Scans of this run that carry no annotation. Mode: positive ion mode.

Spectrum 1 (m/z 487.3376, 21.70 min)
strong (>30%): 356.2429 328.2456 102.0517
medium (5-30%): 409.2944 357.2530 339.2597 338.2327 329.2539 310.2424 121.0548 119.0835 105.0679 95.0847
weak (<5%): 485.3066 384.2648 374.2661 355.2452 340.2623 308.2566 280.2486

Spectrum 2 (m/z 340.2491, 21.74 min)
strong (>30%): 324.1898 322.2606 321.2592 126.0358 107.0813
medium (5-30%): 338.2036 338.1052 331.8127 325.0973 323.2380 320.2489 307.2486 299.1932 296.2981 295.1729 294.2422 289.1285 288.1627 287.1526 282.2423 270.9099 269.2069 268.2112 261.1953 259.2430 144.0482 135.1138 133.0621 105.0780 104.0651 102.0568 99.0265 98.0504 97.0042 91.0507 90.0599

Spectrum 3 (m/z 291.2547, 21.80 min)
strong (>30%): 277.2123 255.2309 146.0938 139.1017 109.0981 107.0935 97.1092
medium (5-30%): 275.2763 272.9565 272.8426 268.7944 236.2963 177.0067 95.0815

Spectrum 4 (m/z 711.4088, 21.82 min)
strong (>30%): 368.2771
medium (5-30%): 549.3536 513.3268 512.3138 369.2790 326.1201 102.0505
weak (<5%): 709.4252 340.2782

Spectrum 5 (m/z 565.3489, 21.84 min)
strong (>30%): 384.2731 356.2795 102.0524
medium (5-30%): 385.2776 366.2636 357.2815 293.1142 272.2556 254.2466 136.0746

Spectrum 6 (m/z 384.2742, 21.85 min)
strong (>30%): 324.3251
medium (5-30%): 325.3279

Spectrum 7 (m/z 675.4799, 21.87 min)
strong (>30%): 673.3790 672.3962 641.3266 540.2200 530.3059 505.2711 489.2886 429.2771 428.2290 405.1913 403.2196 399.3426 397.2331 385.2525 384.8853 384.2791 368.2975 353.3048 342.2205 327.1948 317.1213 311.2871 311.1876 309.1893 307.2012 297.2066 295.6811 295.1800 290.1295 268.2610 267.2707 265.1772 133.0864 108.0464 106.0705 102.0493

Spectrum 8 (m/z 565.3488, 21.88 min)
strong (>30%): 384.2728 356.2788 102.0528
medium (5-30%): 385.2763 366.2608 357.2802 293.1131 254.2468 136.0752 123.0422
weak (<5%): 338.2674 272.2593 119.0483

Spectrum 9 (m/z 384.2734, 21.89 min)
strong (>30%): 324.3236
medium (5-30%): 325.3272

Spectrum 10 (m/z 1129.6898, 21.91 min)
strong (>30%): 566.3507 565.3464 384.2720
medium (5-30%): 567.3584 385.2752 356.2780 102.0514
weak (<5%): 357.2804 293.1168

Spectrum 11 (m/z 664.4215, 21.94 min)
strong (>30%): 370.2591 295.1635
medium (5-30%): 533.3246 371.2567 296.1655 136.0772 102.0550

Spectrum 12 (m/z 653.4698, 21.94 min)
strong (>30%): 651.3764 635.3901 618.4166 551.2935 454.2812 409.2526 397.3012 337.2448 295.1994 267.2665 107.9629
medium (5-30%): 637.4480 615.4261 592.3748 564.3280 520.3196 519.3206 509.3505 495.3007 485.2950 438.2961 437.2532 399.2469 383.1948 382.1700 370.2445 369.1897 355.3130 353.2302 351.2276 326.3291 310.7555 296.3022 295.6836 133.0954 109.1001

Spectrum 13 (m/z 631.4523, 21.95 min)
strong (>30%): 267.2630 95.0791
medium (5-30%): 629.4908 629.3438 616.3313 613.3799 612.2469 597.3196 596.4019 592.4333 591.3391 542.8463 450.2673 441.2654 399.3421 385.2870 382.2667 367.2328 363.2178 359.2200 354.2705 353.1843 349.2106 335.2935 316.1131 310.1855 309.1827 297.7302 295.1978 294.2059 273.1109 266.0456 265.1688 133.0829 130.0467 109.1067

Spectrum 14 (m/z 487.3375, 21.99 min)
strong (>30%): 356.2420 328.2484 102.0525
medium (5-30%): 357.2459 338.2344 329.2495 311.2219 310.2314 103.0560

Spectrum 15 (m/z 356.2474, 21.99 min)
strong (>30%): 324.3261
medium (5-30%): 353.3286 350.8449 343.2245 341.2470 340.2350 339.2799 338.2209 337.2480 328.1390 326.3391 325.3443 324.1268 320.2038 315.1768 312.2926 310.2784 304.2365 303.2020 298.2631 296.2607 295.2271 293.1928 289.1270 278.1642 252.2394 157.0939 146.1033 138.9130 131.0846 123.0774 120.0613 107.0832 105.0782
weak (<5%): 338.3526 121.0937

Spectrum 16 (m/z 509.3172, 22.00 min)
strong (>30%): 509.3159
medium (5-30%): 507.3152 396.2324
weak (<5%): 506.8775 506.5940 492.3301 491.3123 457.2832 447.3322 418.2925 398.2333 397.2552 380.3376 379.2209 378.2193 376.1950 369.2703 368.2884 365.1772 364.2054 363.2030 344.2657 339.2023 328.2959 311.1985 307.1735 288.0880 133.0926 131.0790 117.0893 109.1197 108.0825 107.0790 97.0571 95.0841 95.0137

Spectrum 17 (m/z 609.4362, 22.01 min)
strong (>30%): 607.3676 606.3861 592.3513 591.3425 529.3115 384.2787 367.2330 355.3093 337.2151 311.2861 309.2002 267.2635 133.0790 109.1110 105.0760 95.0785
medium (5-30%): 577.3039 572.4009 548.4087 461.3929 461.2082 460.2720 451.2787 450.7745 450.2782 415.2717 414.2638 399.3330 356.2881 349.2049 341.7718 338.2215 315.2848 268.2663 155.1099 92.0262

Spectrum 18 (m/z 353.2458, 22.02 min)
strong (>30%): 353.2428 351.2050 336.2853 324.3238 317.2033 311.1575 310.3099 308.1803 263.2309 147.0795 107.1061
medium (5-30%): 350.3144 339.8980 338.7828 337.2274 335.3304 335.1501 319.2251 297.0317 296.2850 295.9948 274.2318 261.1136 258.2746 251.2298 134.0564 122.0736 121.0626 117.0643 113.0963 107.0449 105.0565 94.0684 93.0503 91.0471

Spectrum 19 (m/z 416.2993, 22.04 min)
strong (>30%): 383.2135 356.2799 338.2665 302.1003 120.0663 102.0533
medium (5-30%): 416.3038 414.3227 397.2922 384.2222 366.2166 365.2260 357.2867 339.2882 325.2528 314.1556 311.2280 310.2871 291.2021 283.1684 277.2155 270.0694 269.1974 267.1991 136.0606 132.0845 131.1304 129.0703 127.0350 117.0641 112.0772 107.0506 105.0696 101.0566 97.0606 91.0563

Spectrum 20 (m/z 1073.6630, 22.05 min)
strong (>30%): 588.3348 587.3292 509.3208
medium (5-30%): 589.3440 511.3168 510.3162 424.2640
weak (<5%): 396.2508

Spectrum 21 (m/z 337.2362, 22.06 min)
strong (>30%): 337.2335
medium (5-30%): 120.0501 110.0516
weak (<5%): 335.4152 335.2592 335.1765 322.2548 322.1530 321.7984 321.1730 319.2819 318.1762 317.1926 308.2382 307.3229 306.1728 298.0448 295.2063 294.0928 291.2460 256.1927 137.0364 133.0973 124.0710 121.0899 111.0843 107.0659

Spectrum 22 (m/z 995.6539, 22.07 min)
strong (>30%): 510.3188 509.3155
medium (5-30%): 512.2970 511.3049 485.1789 397.2239 396.2182 384.2534
weak (<5%): 714.3956 525.2684 519.3189 518.1771 487.3433 378.2235 316.1116 290.0829

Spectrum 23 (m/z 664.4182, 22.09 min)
strong (>30%): 370.2587 295.1642
medium (5-30%): 533.3171 371.2621 296.1672 136.0750 102.0507
weak (<5%): 534.3206

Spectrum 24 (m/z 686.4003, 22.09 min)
strong (>30%): 686.3953
medium (5-30%): 573.3124 410.2490 364.2493
weak (<5%): 684.4336 682.7141 652.3923 651.4484 597.3699 574.3508 570.3555 558.3527 555.2900 442.2111 439.2779 438.2646 431.2069 417.2143 414.2647 413.2634 412.2312 411.2591 395.2098 392.2472 384.1819 380.2525 376.1132 375.1954 351.1376 337.2466 317.1364 308.2130 295.1718 254.2063 136.0686 105.0666

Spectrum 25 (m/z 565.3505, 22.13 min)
strong (>30%): 384.2738 356.2795 102.0527
medium (5-30%): 385.2777 366.2626 357.2817 293.1129 272.2568 254.2477 136.0751 123.0427 119.0475
weak (<5%): 386.2773 339.2556 338.2658

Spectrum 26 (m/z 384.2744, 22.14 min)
strong (>30%): 324.3226
medium (5-30%): 382.3797 382.1954 367.1914 366.2636 357.2752 356.2712 350.2778 349.2101 348.2982 342.2628 341.2751 340.2838 339.1873 332.1767 327.1869 325.3327 321.1360 314.0887 297.2842 293.0502 291.1753 279.2027 268.2223 266.2418 253.1488 136.1357 122.0699 121.1199 119.1104 117.0674 116.0535 109.0928 105.0721 103.0639 102.0519

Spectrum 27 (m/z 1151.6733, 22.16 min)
strong (>30%): 588.3323 587.3284
medium (5-30%): 589.3379 567.3503 566.3504 565.3455 385.2762 384.2752 356.2797

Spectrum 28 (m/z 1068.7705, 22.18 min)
strong (>30%): 1068.7598 487.3330
medium (5-30%): 1033.7119 566.3473 565.3354 488.3438 384.2714 368.2820 366.2495 356.2727 308.2708 133.0823
weak (<5%): 898.9888 814.5317 665.4207 509.3239 504.3018 489.3509 453.3590 429.2296 404.2394 370.3573 365.2198 364.1136 355.8396 342.1444 336.1459 328.2478 288.0974 283.1649 268.2746 255.2500 141.1338 123.1250 102.0525 95.0873

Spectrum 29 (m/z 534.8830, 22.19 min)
strong (>30%): 533.2833 532.2567 367.2177 349.2137 267.2614 117.0691 109.0963 105.0611
medium (5-30%): 532.3571 516.3495 438.2755 435.3950 405.2129 398.2860 352.2254 351.2428 350.2052 327.1267 324.2045 321.2429 310.2434 306.2444 294.2272 284.1433 283.1928 267.0714 159.0658 133.0893 121.0599 119.0746 111.0881 110.0983 107.0843 101.0234 97.0834 91.0502

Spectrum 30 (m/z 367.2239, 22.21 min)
strong (>30%): 367.2261 324.3255
medium (5-30%): 349.2223 297.1507 287.1519 119.0445 117.0673 107.0762 105.0658 103.0546 91.0498
weak (<5%): 129.0707 128.0573 123.1165 92.0512

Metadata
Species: Bacillus velezensis
MS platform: micrOTOF-Q II
Insecticidal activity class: C
Medium: A1 liquid medium
Material: bacterial culture extract
Method: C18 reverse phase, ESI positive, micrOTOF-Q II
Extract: ethyl acetate
Title: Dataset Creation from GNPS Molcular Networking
